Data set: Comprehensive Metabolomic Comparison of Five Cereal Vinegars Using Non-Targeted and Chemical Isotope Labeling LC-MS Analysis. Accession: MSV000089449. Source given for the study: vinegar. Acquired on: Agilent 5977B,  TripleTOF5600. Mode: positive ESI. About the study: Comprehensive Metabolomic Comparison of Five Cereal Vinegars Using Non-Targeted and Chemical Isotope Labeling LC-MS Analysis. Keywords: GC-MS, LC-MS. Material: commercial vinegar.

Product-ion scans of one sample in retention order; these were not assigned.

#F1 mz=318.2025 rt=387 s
(55.058,11); (60.049,6); (70.073,5); (72.083,33); (86.096,6); (87.057,11); (94.064,5); (114.092,16); (134.059,5); (135.047,8); (146.060,7); (147.063,5); (158.004,9); (159.088,10); (159.114,100); (187.107,17); (226.058,7); (244.115,13); (244.135,4); (272.114,8); (272.164,6); (272.185,14)

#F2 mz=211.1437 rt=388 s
(55.023,4); (56.971,2); (69.068,1); (70.066,22); (73.028,1); (73.065,3); (77.042,5); (91.055,1); (95.064,1); (97.074,55); (109.075,3); (110.084,2); (123.093,5); (138.127,2); (147.039,2); (149.100,2); (165.143,11); (175.025,1); (211.142,100)

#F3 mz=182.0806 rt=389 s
(55.019,5); (65.040,57); (72.938,11); (77.037,14); (80.048,15); (80.052,28); (91.051,53); (92.046,53); (93.031,13); (94.066,3); (108.079,30); (109.048,7); (110.059,75); (112.042,14); (116.051,14); (119.047,21); (136.071,100); (146.057,20); (154.077,4)

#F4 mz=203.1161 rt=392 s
(90.049,9); (115.053,7); (117.067,11); (127.052,27); (128.062,71); (129.069,51); (130.067,23); (132.083,15); (142.062,5); (143.072,33); (144.080,42); (147.053,7); (152.986,5); (154.062,19); (155.068,9); (156.080,100); (158.097,36); (159.061,7); (160.080,5); (174.091,26); (185.133,6); (186.093,8)

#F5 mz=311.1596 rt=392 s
(56.967,4); (68.046,6); (73.050,5); (81.035,11); (86.093,10); (96.046,6); (131.003,16); (135.076,9); (136.039,100); (165.070,11); (165.103,5); (166.042,17); (167.080,10); (172.080,4); (177.047,15); (180.059,6); (207.031,20); (221.124,5); (247.063,8); (265.080,7); (265.107,8); (265.142,11)

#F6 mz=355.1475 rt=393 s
(69.075,20); (73.048,38); (91.051,12); (108.087,4); (112.990,9); (113.000,4); (130.996,33); (170.047,90); (200.071,12); (200.856,23); (207.089,6); (222.937,46); (226.095,18); (250.957,13); (250.976,6); (266.998,100); (309.147,14); (337.147,22)

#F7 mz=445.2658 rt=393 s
(69.073,5); (72.080,4); (73.051,5); (84.041,5); (84.084,6); (86.098,63); (147.068,9); (148.060,21); (152.071,3); (157.133,59); (181.096,3); (185.129,34); (185.163,10); (199.180,5); (213.162,5); (233.122,4); (242.165,5); (257.153,4); (261.143,100); (298.210,13); (298.232,4); (341.024,16)

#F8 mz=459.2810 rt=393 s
(70.071,4); (72.083,11); (74.063,4); (84.047,3); (84.080,14); (86.098,16); (128.074,4); (130.086,100); (146.053,3); (156.080,6); (173.097,6); (189.121,22); (189.143,2); (216.131,7); (243.172,86); (271.165,40); (326.167,4); (337.010,2); (370.237,11); (441.098,33)

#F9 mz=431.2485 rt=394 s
(72.082,24); (84.078,9); (86.098,100); (142.085,22); (157.131,31); (158.098,22); (168.079,10); (185.125,50); (185.164,71); (187.106,13); (196.078,14); (198.133,10); (213.150,36); (219.127,9); (219.137,15); (247.126,56); (259.100,20); (288.101,8); (326.246,9); (326.967,9); (395.190,15); (413.104,10)

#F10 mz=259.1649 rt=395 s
(56.056,7); (57.074,25); (67.058,4); (77.040,3); (84.082,100); (85.065,12); (98.972,4); (102.094,3); (111.042,3); (112.075,6); (129.101,33); (130.084,30); (147.108,12); (163.120,3); (168.140,4); (171.094,7); (195.149,4); (199.116,5); (200.080,3); (217.101,11); (242.136,6); (243.115,3)

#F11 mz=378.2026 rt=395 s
(86.100,4); (112.077,5); (125.106,4); (143.048,3); (144.101,17); (153.106,6); (158.123,3); (170.084,5); (171.112,3); (180.101,6); (187.082,3); (199.109,5); (201.129,3); (202.100,6); (208.133,3); (227.108,6); (237.154,6); (244.092,6); (255.173,8); (265.127,4); (283.164,37); (378.205,100)

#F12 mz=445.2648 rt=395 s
(69.070,4); (73.047,6); (86.097,67); (102.056,5); (103.057,6); (147.061,6); (148.057,17); (157.131,33); (185.126,41); (207.036,4); (217.070,7); (238.065,6); (239.146,8); (243.136,18); (252.134,6); (253.191,12); (261.146,100); (298.210,26); (298.226,4); (325.061,5); (341.019,30); (427.162,5)

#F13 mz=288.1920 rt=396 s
(55.057,31); (56.054,3); (57.061,4); (72.083,100); (86.027,2); (86.098,33); (91.057,2); (129.103,7); (132.102,33); (143.045,3); (143.118,29); (144.048,3); (151.068,1); (151.078,2); (157.096,11); (171.110,4); (189.124,33); (199.105,3); (200.112,9); (243.172,2); (270.112,2); (288.196,2)

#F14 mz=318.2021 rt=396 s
(55.059,7); (60.046,9); (71.950,7); (72.082,98); (77.040,7); (86.100,48); (111.059,8); (132.101,38); (135.041,9); (135.051,9); (141.096,7); (156.079,15); (159.112,79); (170.100,26); (173.129,95); (186.087,8); (187.105,27); (201.121,29); (216.070,9); (219.134,100); (238.071,6); (300.155,10)

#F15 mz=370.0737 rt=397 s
(81.033,13); (86.093,13); (86.100,100); (124.999,23); (128.063,47); (131.086,16); (148.076,8); (168.064,27); (184.124,19); (195.114,39); (283.138,47); (306.126,12); (324.142,38); (324.153,13); (370.074,54)

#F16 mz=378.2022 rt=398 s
(70.067,3); (86.098,3); (96.044,5); (136.072,2); (144.100,16); (166.056,2); (173.089,4); (180.105,5); (181.090,2); (181.107,4); (182.086,4); (199.110,9); (201.123,3); (227.110,2); (237.164,8); (255.169,13); (265.128,3); (283.167,27); (314.116,2); (360.110,6); (360.165,2); (378.200,100)

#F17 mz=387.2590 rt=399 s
(55.060,18); (72.082,96); (86.096,66); (130.086,87); (131.087,32); (143.118,63); (145.105,22); (169.063,17); (171.114,67); (175.106,66); (185.165,100); (199.145,19); (209.090,19); (213.156,56); (217.158,47); (229.147,40); (230.157,30); (244.177,82); (253.093,21); (270.167,17); (323.037,69); (341.048,29)

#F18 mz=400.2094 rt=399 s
(70.069,3); (79.057,2); (84.044,2); (103.056,4); (105.069,48); (106.074,21); (120.077,1); (135.094,2); (168.058,1); (181.060,2); (192.084,7); (200.106,96); (201.109,100); (211.150,1); (244.097,1); (267.128,1); (268.114,1); (336.158,2); (354.123,2); (382.074,3); (400.214,6)

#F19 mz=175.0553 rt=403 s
(55.936,38); (55.959,19); (56.967,74); (65.966,20); (71.951,32); (77.039,50); (81.962,23); (82.982,29); (84.961,58); (91.057,42); (92.903,100); (115.047,71); (120.083,52); (124.002,35); (128.060,21); (130.072,22); (133.927,22); (137.007,29); (141.065,22); (149.004,23); (159.097,40); (160.091,32)

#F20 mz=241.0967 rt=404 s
(67.057,4); (79.053,3); (109.105,5); (114.047,3); (115.056,8); (140.044,3); (140.055,4); (141.061,7); (154.065,11); (155.106,4); (156.082,3); (166.060,4); (167.057,4); (167.072,5); (168.066,24); (169.076,51); (181.075,17); (182.081,9); (195.094,14); (196.092,4); (197.113,4); (241.094,100)

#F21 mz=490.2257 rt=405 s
(136.081,2); (138.055,3); (158.096,2); (162.090,2); (187.140,2); (213.116,2); (214.090,2); (214.135,3); (230.056,2); (231.112,2); (250.149,2); (265.111,3); (266.099,3); (266.121,6); (300.165,2); (326.121,2); (344.159,9); (362.165,21); (445.213,11); (472.183,2); (473.220,7); (490.221,100)

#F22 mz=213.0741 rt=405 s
(51.024,3); (66.048,3); (77.038,2); (78.049,5); (79.056,3); (92.028,2); (94.041,5); (105.042,2); (106.043,4); (107.052,7); (123.045,15); (134.031,6); (135.045,2); (140.051,23); (149.111,2); (150.031,2); (151.036,8); (152.058,3); (166.051,5); (167.067,100); (181.042,3); (185.077,4)

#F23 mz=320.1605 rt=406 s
(70.067,100); (120.082,15); (125.060,4); (127.088,38); (155.083,8); (159.106,1); (160.087,4); (163.040,1); (175.090,3); (188.087,2); (230.085,9); (233.069,3); (263.137,25); (274.038,20); (274.112,4); (276.152,10); (302.119,4); (320.162,23)

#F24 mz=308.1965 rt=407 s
(120.085,2); (123.091,9); (135.096,5); (136.101,2); (147.090,4); (149.105,8); (150.116,4); (151.121,12); (163.122,32); (164.131,6); (191.112,10); (198.085,2); (208.142,4); (209.129,7); (216.116,2); (233.089,8); (248.105,8); (262.096,3); (262.189,96); (262.220,2); (290.095,7); (308.199,100)

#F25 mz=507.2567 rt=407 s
(118.065,2); (130.068,1); (141.070,2); (143.073,8); (144.079,2); (146.062,8); (154.058,2); (154.071,3); (157.095,2); (158.097,49); (168.078,8); (169.083,1); (185.107,3); (188.068,14); (214.087,33); (231.112,100); (241.099,2); (245.114,2); (324.132,3); (471.198,1); (472.153,2); (507.262,7)

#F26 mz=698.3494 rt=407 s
(70.068,5); (130.048,2); (147.077,10); (158.093,3); (158.109,1); (168.082,1); (197.121,1); (209.095,1); (226.123,1); (227.104,11); (231.102,2); (231.121,1); (244.127,100); (322.188,1); (350.166,1); (468.137,1); (468.243,47); (698.341,6)

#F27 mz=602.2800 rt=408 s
(116.069,2); (130.066,4); (132.121,2); (142.069,2); (143.075,3); (144.081,5); (146.055,2); (154.061,3); (155.069,2); (157.087,3); (158.096,46); (167.077,2); (168.079,10); (188.071,16); (214.087,28); (231.113,100); (232.124,4); (372.175,3); (384.141,2); (584.197,2); (584.229,3); (602.278,2)

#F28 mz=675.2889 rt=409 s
(158.096,39); (203.100,10); (214.087,23); (215.103,14); (216.104,9); (231.112,82); (232.106,10); (330.165,13); (347.119,93); (348.122,100); (350.142,18); (351.196,10); (397.168,11); (445.106,13); (445.198,19); (445.225,27); (457.154,11); (543.078,11); (631.237,9); (639.224,12); (657.205,19); (657.260,19)

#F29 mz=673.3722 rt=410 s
(158.095,25); (169.094,9); (187.107,100); (188.069,16); (214.084,13); (215.104,86); (229.124,11); (231.114,62); (302.204,13); (328.160,24); (346.195,86); (348.126,15); (375.126,8); (409.124,13); (443.205,17); (443.228,13); (443.279,19); (541.160,25); (627.193,8); (627.218,29); (655.195,9); (655.232,8)

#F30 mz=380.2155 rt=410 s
(69.075,3); (70.065,3); (84.048,5); (86.098,46); (103.052,5); (118.992,6); (120.081,100); (169.073,5); (210.058,8); (215.153,4); (233.164,77); (248.109,8); (249.950,4); (261.165,15); (281.106,20); (293.080,9); (293.098,9); (334.128,10); (362.177,2); (362.213,12); (362.221,5)

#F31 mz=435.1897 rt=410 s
(56.968,11); (84.958,10); (125.029,36); (143.035,71); (153.022,67); (171.033,33); (187.050,22); (215.077,13); (217.038,16); (221.123,12); (229.110,16); (231.110,48); (241.044,11); (249.121,14); (257.061,75); (257.106,100); (275.116,24); (285.096,12); (303.063,25); (303.109,85); (303.124,28); (321.129,15)

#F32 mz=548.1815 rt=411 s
(146.063,38); (157.085,36); (158.102,96); (159.096,46); (173.124,42); (183.097,50); (205.119,30); (210.089,31); (214.085,42); (231.114,100); (232.115,48); (256.999,42); (258.047,51); (284.017,80); (285.034,62); (286.040,36); (338.108,39); (355.041,69); (370.114,41); (372.096,41); (416.123,32); (416.136,54)

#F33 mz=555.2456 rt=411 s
(130.063,4); (143.072,6); (144.075,5); (146.062,7); (154.062,7); (157.086,4); (158.098,51); (168.081,11); (175.078,5); (185.109,3); (188.069,19); (191.086,30); (196.073,3); (214.086,32); (231.111,100); (307.106,3); (307.129,10); (325.141,50); (423.114,17); (447.216,3); (537.142,3); (555.244,13)

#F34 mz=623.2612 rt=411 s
(120.076,4); (130.063,17); (158.094,58); (168.075,2); (168.088,2); (188.069,18); (207.101,5); (214.082,16); (231.114,100); (232.113,25); (445.079,4); (473.121,16); (491.201,18); (577.163,13); (623.266,37)

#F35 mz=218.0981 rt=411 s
(55.057,8); (56.968,28); (66.985,6); (69.074,17); (71.951,11); (71.956,20); (72.082,24); (78.987,5); (82.987,6); (84.084,17); (84.962,11); (110.976,40); (115.076,7); (116.992,29); (124.988,26); (135.002,9); (143.033,5); (143.040,8); (153.021,100); (171.029,13); (200.116,13); (200.131,21)

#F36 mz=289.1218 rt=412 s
(60.991,7); (70.068,8); (79.057,4); (87.002,7); (90.998,8); (114.997,100); (130.057,11); (133.008,72); (144.084,17); (157.075,8); (175.052,33); (203.080,12); (225.104,7); (225.114,5); (238.977,6); (243.112,8); (253.101,13); (261.109,19); (268.280,8); (271.121,12); (271.141,6); (289.122,23)

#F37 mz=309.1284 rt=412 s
(114.998,21); (116.993,76); (117.036,11); (130.999,16); (133.008,24); (135.001,100); (145.028,12); (146.090,7); (149.063,6); (159.041,10); (175.048,13); (177.006,13); (177.050,55); (189.047,11); (195.064,13); (207.064,35); (217.080,7); (217.093,7); (261.124,15); (263.123,38); (289.119,14); (309.132,7)

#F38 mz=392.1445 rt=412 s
(71.051,6); (84.042,12); (86.095,15); (103.053,7); (120.080,50); (128.071,69); (134.033,26); (136.076,23); (148.090,21); (149.024,100); (150.014,21); (150.027,40); (158.079,9); (181.089,17); (187.094,13); (199.110,22); (216.093,11); (218.076,7); (227.109,11); (231.104,56); (231.125,11); (359.060,14)

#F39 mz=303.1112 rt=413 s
(56.967,26); (70.076,4); (72.085,8); (91.062,4); (98.096,7); (125.031,12); (143.036,68); (149.082,17); (153.021,100); (159.099,15); (160.078,3); (171.030,21); (171.042,3); (173.065,6); (189.049,13); (190.099,10); (197.051,13); (229.099,7); (257.049,15); (257.069,7); (257.112,15); (285.112,16)

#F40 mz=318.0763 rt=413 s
(55.936,48); (72.940,23); (86.097,55); (89.942,29); (112.968,26); (118.088,19); (124.969,22); (126.945,25); (139.994,24); (140.997,18); (142.978,69); (144.104,23); (156.993,18); (158.001,71); (159.114,21); (173.134,23); (176.013,77); (201.126,17); (205.116,58); (211.008,38); (226.065,100); (262.086,31)

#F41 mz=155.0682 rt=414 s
(55.936,44); (56.968,8); (67.935,39); (70.065,42); (72.939,100); (79.053,15); (81.064,5); (113.961,30)

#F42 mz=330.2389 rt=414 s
(55.057,13); (57.060,3); (69.072,11); (72.083,65); (83.977,2); (86.098,100); (114.996,2); (118.085,2); (124.040,1); (133.005,2); (154.055,2); (158.057,1); (185.164,93); (187.083,4); (198.044,3); (213.159,29); (231.168,17); (241.160,2); (252.095,2); (270.114,3); (312.084,1); (312.097,2)

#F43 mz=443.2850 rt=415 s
(70.066,41); (72.081,5); (86.101,10); (168.094,6); (176.074,5); (183.149,89); (197.038,5); (197.132,6); (211.143,66); (228.133,18); (231.110,5); (233.157,7); (269.110,6); (301.105,12); (307.063,6); (312.198,9); (324.233,12); (330.184,6); (330.207,38); (353.106,9); (408.154,5); (443.283,100)

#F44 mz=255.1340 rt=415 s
(55.057,17); (56.053,15); (67.056,5); (70.067,54); (83.051,10); (84.083,72); (98.062,4); (99.949,7); (125.076,4); (130.085,100); (135.089,6); (149.106,5); (180.073,6); (181.084,14); (181.133,96); (182.082,5); (183.108,6); (209.117,8); (209.131,12); (210.124,9); (237.108,5); (237.131,4)

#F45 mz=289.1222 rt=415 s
(56.969,2); (84.959,3); (87.003,4); (113.016,3); (114.996,100); (127.036,8); (130.062,2); (133.006,41); (141.055,2); (153.021,4); (156.097,5); (156.980,5); (157.045,9); (159.042,4); (175.002,11); (175.051,14); (175.061,5); (197.075,10); (211.095,10); (225.116,5); (261.118,5); (272.123,5)

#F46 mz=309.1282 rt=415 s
(69.068,7); (89.042,5); (114.997,35); (116.993,81); (131.001,25); (133.008,23); (135.003,100); (145.028,15); (175.045,5); (175.057,12); (177.002,11); (177.051,65); (189.061,15); (191.076,16); (195.063,6); (207.057,24); (211.082,6); (217.086,11); (263.094,9); (263.122,37); (263.137,9); (289.117,14)

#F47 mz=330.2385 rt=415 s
(55.058,9); (57.061,2); (69.071,10); (72.083,62); (83.980,1); (86.098,100); (114.999,1); (118.085,2); (133.008,1); (154.054,2); (157.170,2); (183.100,1); (185.079,1); (185.164,86); (187.085,3); (198.045,4); (213.160,27); (231.172,20); (312.097,3)

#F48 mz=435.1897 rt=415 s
(56.970,11); (56.976,7); (70.062,11); (136.072,8); (143.040,57); (153.023,82); (171.033,35); (189.048,30); (190.084,8); (211.089,7); (211.108,7); (217.045,16); (222.124,7); (229.110,32); (257.108,74); (271.174,11); (275.112,20); (285.093,20); (303.108,100); (321.121,14); (338.135,8); (389.156,18)

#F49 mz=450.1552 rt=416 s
(55.939,14); (142.982,20); (156.958,26); (158.003,47); (176.006,25); (176.019,30); (194.084,30); (211.005,13); (213.023,92); (226.064,82); (254.055,20); (256.079,33); (259.023,13); (262.088,100); (272.068,37); (274.088,31); (290.078,74); (317.131,15); (318.062,20); (318.080,17); (432.154,13); (433.139,17)

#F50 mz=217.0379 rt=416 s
(55.056,14); (55.961,5); (56.968,39); (69.073,15); (70.066,6); (71.957,26); (72.960,8); (81.003,2); (83.053,8); (83.975,4); (84.961,100); (89.942,4); (91.057,8); (109.061,5); (110.983,17); (125.021,5); (125.030,15); (143.041,25); (153.024,44); (171.024,26); (199.119,3)

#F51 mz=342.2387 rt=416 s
(56.055,1); (69.072,12); (70.068,22); (86.098,100); (114.087,1); (116.070,40); (154.076,2); (164.071,4); (168.009,2); (168.016,2); (182.080,1); (183.076,1); (199.179,68); (227.175,19); (229.156,8); (268.098,3); (324.178,2)

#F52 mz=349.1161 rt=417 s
(56.968,15); (84.961,13); (114.990,10); (125.025,11); (133.004,9); (143.036,52); (153.021,100); (161.062,9); (171.033,35); (185.085,5); (189.042,7); (196.053,7); (199.027,19); (217.041,67); (217.064,7); (229.112,8); (239.107,9); (242.064,6); (257.100,36); (303.109,25); (303.125,5); (321.128,7)

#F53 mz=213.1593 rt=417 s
(65.041,9); (72.079,22); (77.039,23); (86.099,33); (121.011,71); (125.047,10); (135.037,12); (135.047,10); (137.012,8); (138.014,34); (140.049,93); (149.005,75); (150.063,7); (150.072,16); (154.061,8); (166.006,52); (167.059,63); (181.026,46); (184.075,9); (195.050,9); (196.054,100); (198.030,39)

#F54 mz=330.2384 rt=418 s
(55.058,11); (56.053,2); (57.059,2); (69.072,9); (72.083,63); (86.098,100); (114.092,1); (118.085,2); (154.053,2); (157.173,1); (185.165,82); (187.086,1); (198.043,2); (213.160,22); (231.169,17)

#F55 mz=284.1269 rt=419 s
(81.035,3); (84.084,2); (87.045,16); (110.982,4); (112.056,2); (124.992,3); (128.062,2); (130.063,3); (134.054,3); (141.069,2); (143.047,3); (152.055,4); (153.023,6); (153.058,3); (154.066,24); (155.074,14); (156.077,9); (170.096,31); (180.083,9); (198.090,100); (269.076,3); (269.110,3)

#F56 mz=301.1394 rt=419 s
(68.050,8); (69.071,26); (70.068,10); (86.095,24); (86.103,7); (96.043,23); (98.067,10); (98.099,45); (116.105,33); (142.046,11); (144.101,100); (158.065,8); (161.020,10); (172.147,10); (173.083,8); (181.140,13); (197.099,8); (209.129,92); (227.075,9); (238.099,12); (255.138,21); (255.161,10)

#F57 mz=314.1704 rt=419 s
(56.052,6); (84.045,47); (84.078,5); (86.098,100); (110.059,8); (125.040,6); (128.052,5); (132.101,66); (152.019,7); (155.083,76); (164.070,14); (182.087,6); (183.077,27); (203.136,9); (230.010,6); (250.103,22); (250.130,6); (270.121,4); (281.052,8); (281.083,5); (296.129,5); (314.171,19)

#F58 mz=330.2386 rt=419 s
(55.057,11); (57.061,2); (69.071,9); (72.082,68); (86.097,100); (118.084,1); (185.164,80); (187.080,1); (213.158,25); (231.168,22); (330.239,1)

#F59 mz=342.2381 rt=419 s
(56.053,1); (69.072,14); (70.068,19); (86.097,100); (116.070,39); (150.093,1); (171.186,4); (178.087,3); (184.087,2); (185.036,2); (198.087,3); (199.179,77); (227.171,22); (229.152,6); (324.154,2)

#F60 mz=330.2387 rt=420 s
(55.058,9); (56.052,1); (57.061,2); (69.072,8); (72.083,70); (86.098,100); (114.091,1); (118.088,2); (157.170,3); (185.166,87); (187.089,2); (213.160,23); (231.171,19); (284.155,1)

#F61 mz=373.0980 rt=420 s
(73.048,34); (86.095,23); (129.101,16); (149.066,16); (157.129,14); (162.056,13); (180.966,10); (185.124,12); (189.125,12); (193.130,8); (211.973,8); (243.143,11); (250.980,21); (252.968,49); (267.007,28); (267.998,15); (268.996,100); (283.047,15); (287.022,10); (327.164,23); (357.060,39); (357.074,14)

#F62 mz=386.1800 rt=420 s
(69.072,5); (84.046,10); (121.065,5); (122.060,24); (130.084,25); (161.089,6); (162.056,8); (166.084,12); (177.052,6); (180.062,47); (202.107,5); (216.061,5); (224.089,8); (228.111,6); (236.128,100); (239.050,6); (243.165,20); (251.069,6); (254.136,52); (254.166,7); (345.020,7); (368.122,14)

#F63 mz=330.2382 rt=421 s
(55.058,9); (56.053,1); (57.063,1); (69.073,9); (70.068,2); (72.083,58); (86.098,99); (98.987,1); (118.085,2); (157.171,2); (159.087,1); (185.077,4); (185.164,100); (187.089,2); (213.159,31); (231.170,22); (270.115,1); (312.092,1)
